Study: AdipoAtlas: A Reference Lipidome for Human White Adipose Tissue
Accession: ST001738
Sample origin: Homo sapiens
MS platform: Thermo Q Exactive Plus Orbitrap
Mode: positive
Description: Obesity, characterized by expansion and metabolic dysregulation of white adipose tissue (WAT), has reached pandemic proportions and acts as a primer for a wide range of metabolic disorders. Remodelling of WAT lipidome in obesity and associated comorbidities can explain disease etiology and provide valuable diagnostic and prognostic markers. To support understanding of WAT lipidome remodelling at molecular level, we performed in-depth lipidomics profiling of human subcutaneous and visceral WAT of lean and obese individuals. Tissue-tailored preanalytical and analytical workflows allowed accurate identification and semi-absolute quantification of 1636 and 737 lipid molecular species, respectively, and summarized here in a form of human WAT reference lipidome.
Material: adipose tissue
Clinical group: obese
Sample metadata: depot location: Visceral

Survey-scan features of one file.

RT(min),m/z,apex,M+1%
2.72,629.314,8.1e5,-
2.72,713.335,7.3e5,-
2.72,587.388,6.7e5,74
2.72,231.021,6.2e5,-
2.72,323.723,5.9e5,-
2.73,154.984,2.8e6,-
2.73,361.169,2.6e6,-
2.73,350.269,1.9e6,23
2.73,414.337,1.0e6,30
2.74,304.263,3.7e6,22
2.74,280.227,5.9e5,-
2.74,158.013,1.6e6,-
2.74,242.175,7.3e5,42
2.74,609.902,6.2e5,-
2.75,176.093,1.4e6,10
2.75,167.093,1.3e6,-
2.75,231.135,8.7e5,13
2.75,362.759,7.8e5,44
2.75,233.151,7.5e5,-
2.75,164.093,7.2e5,-
2.75,150.103,7.1e5,-
2.75,216.124,6.2e5,-
2.76,189.114,8.2e5,11
2.76,173.082,6.4e5,-
2.76,177.077,6.0e5,-
2.77,161.082,2.6e6,9
2.77,175.098,1.5e6,-
2.77,188.093,7.9e5,-
2.77,200.093,7.1e5,-
2.77,164.101,6.3e5,-
2.77,162.103,5.6e5,-
2.77,187.098,5.0e5,-
2.78,384.362,3.2e6,33
2.78,154.984,1.7e6,-
2.78,223.064,6.3e5,-
2.78,697.361,5.5e5,-
2.79,224.114,7.8e5,-
2.80,292.248,7.7e5,14
2.83,181.028,3.1e6,-
2.83,159.970,3.0e6,-
2.83,158.013,2.6e6,-
2.83,199.999,2.4e6,-
2.83,211.012,2.4e6,-
2.83,334.238,1.3e6,23
2.83,158.973,1.3e6,-
2.83,165.051,1.2e6,-
2.83,202.994,1.1e6,-
2.83,183.062,9.0e5,-
2.83,193.986,5.9e5,-
2.83,202.000,5.6e5,-
2.84,175.985,1.7e6,-
2.84,177.981,6.8e5,-
2.85,160.074,5.2e5,-
2.87,159.970,3.5e6,-
2.87,158.012,3.0e6,-
2.87,334.238,1.7e6,22
2.87,219.174,1.6e6,-
2.87,248.222,1.1e6,-
2.87,272.186,5.2e5,-
2.88,213.116,7.4e5,-
2.89,223.064,6.0e5,-
2.90,164.093,6.2e5,-
2.91,212.114,9.3e5,-
2.91,212.124,6.6e5,-
2.92,300.290,1.1e6,20
2.92,384.362,1.1e6,31
2.92,175.098,1.0e6,-
2.92,361.169,9.9e5,-
2.92,164.921,9.6e5,-
2.92,154.984,8.7e5,-
2.92,212.113,7.1e5,-
2.92,212.124,7.1e5,-
2.92,180.894,6.5e5,-
2.92,286.274,6.3e5,20
2.92,290.269,6.1e5,-
2.92,609.401,4.9e5,31
2.93,325.171,3.6e6,21
2.93,199.999,2.6e6,5
2.93,202.994,1.4e6,-
2.93,186.995,8.1e5,-
2.93,221.170,5.4e5,31
2.93,211.012,2.5e6,5
2.93,203.996,6.5e5,-
2.95,231.116,1.4e6,-
2.96,197.001,1.9e6,-
2.96,155.974,5.5e5,-
2.96,318.279,5.4e5,-
2.99,167.093,1.3e6,-
2.99,175.098,8.6e5,-
2.99,158.092,1.1e6,-
2.99,158.154,9.8e5,-
2.99,169.145,5.8e5,-
3.01,192.124,2.4e6,9
3.01,190.109,1.9e6,-
3.01,167.129,1.9e6,9
3.01,204.125,1.4e6,12
3.01,206.140,1.2e6,-
3.01,180.124,1.1e6,8
3.01,194.140,1.1e6,10
3.01,169.108,1.1e6,-
3.01,152.118,1.0e6,-
3.01,217.120,9.7e5,-
3.01,181.108,9.6e5,10
3.01,155.129,9.5e5,-
3.01,231.135,9.1e5,-
3.01,219.135,8.1e5,-
3.01,183.088,6.7e5,-
3.01,208.119,6.5e5,-
3.01,218.140,6.4e5,16
3.01,181.145,6.3e5,-
3.01,229.120,6.2e5,-
3.01,155.093,5.9e5,-
3.01,183.124,5.4e5,-
3.01,208.156,5.0e5,-
3.04,158.013,3.3e6,-
3.04,335.223,1.8e6,29
3.04,377.735,1.3e6,-
3.04,235.119,1.1e6,15
3.04,355.220,1.1e6,37
3.04,326.709,7.6e5,30
3.04,158.978,5.0e5,-
3.05,178.109,2.0e6,10
3.05,177.114,1.6e6,-
3.05,176.093,1.4e6,-
3.05,233.151,7.4e5,-
3.05,206.104,6.3e5,-
3.06,161.082,2.7e6,-
3.06,179.093,1.9e6,-
3.06,175.098,1.8e6,10
3.06,167.093,1.5e6,-
3.06,164.093,7.8e5,-
3.06,200.093,7.1e5,-
3.06,153.077,6.9e5,-
3.06,173.082,5.7e5,-
3.08,657.367,8.0e5,-
3.08,697.362,5.1e5,40
3.11,377.233,3.3e6,-
3.11,159.970,3.1e6,-
3.11,608.385,2.1e6,29
3.11,652.411,1.9e6,31
3.11,167.093,1.6e6,7
3.11,736.432,1.5e6,36
3.11,175.098,1.3e6,-
3.11,692.406,1.1e6,25
3.11,741.388,8.7e5,40
3.11,368.720,8.6e5,-
3.11,613.341,6.1e5,-
3.11,244.264,5.6e5,-
3.11,631.414,5.5e5,66
3.12,405.196,1.1e6,14
3.12,154.985,7.6e5,-
3.12,193.109,6.4e5,-
3.14,167.093,9.5e5,-
3.14,383.214,8.7e5,-
3.14,323.181,8.2e5,-
3.14,522.598,7.9e5,-
3.14,188.092,7.8e5,9
3.20,221.170,2.8e6,22
3.20,550.629,2.6e6,39
3.20,165.051,2.1e6,-
3.20,522.597,2.0e6,40
3.20,288.290,1.6e6,19
3.20,405.196,1.3e6,-
3.20,212.118,1.1e6,-
3.20,736.432,9.9e5,-
3.20,441.332,8.3e5,-
3.20,383.214,8.2e5,-
3.20,608.385,8.0e5,33
3.20,235.012,6.4e5,-
3.20,400.357,5.4e5,30
3.23,290.248,1.4e6,21
3.23,652.411,1.4e6,33
3.23,175.098,1.2e6,-
3.23,494.566,9.7e5,-
3.25,302.196,3.2e6,16
3.25,192.124,2.3e6,-
3.25,158.973,1.8e6,-
3.25,202.994,1.6e6,-
3.25,244.264,1.5e6,18
3.25,206.140,1.1e6,-
3.25,194.140,1.1e6,-
3.25,193.986,8.1e5,-
3.25,300.290,7.2e5,-
3.25,201.072,7.1e5,-
3.25,161.968,6.8e5,-
3.25,208.119,6.3e5,-
3.25,170.129,5.7e5,-
3.25,208.156,5.6e5,-
3.25,169.145,5.4e5,-
3.25,228.232,5.1e5,-
3.26,175.985,2.8e6,4
3.26,211.012,2.6e6,-
3.26,183.062,1.2e6,-
3.26,176.023,7.2e5,-
3.26,162.969,5.7e5,-
3.26,176.983,5.0e5,-
3.29,161.082,2.8e6,-
3.29,165.077,2.2e6,-
3.29,179.093,1.8e6,-
3.29,175.098,1.7e6,-
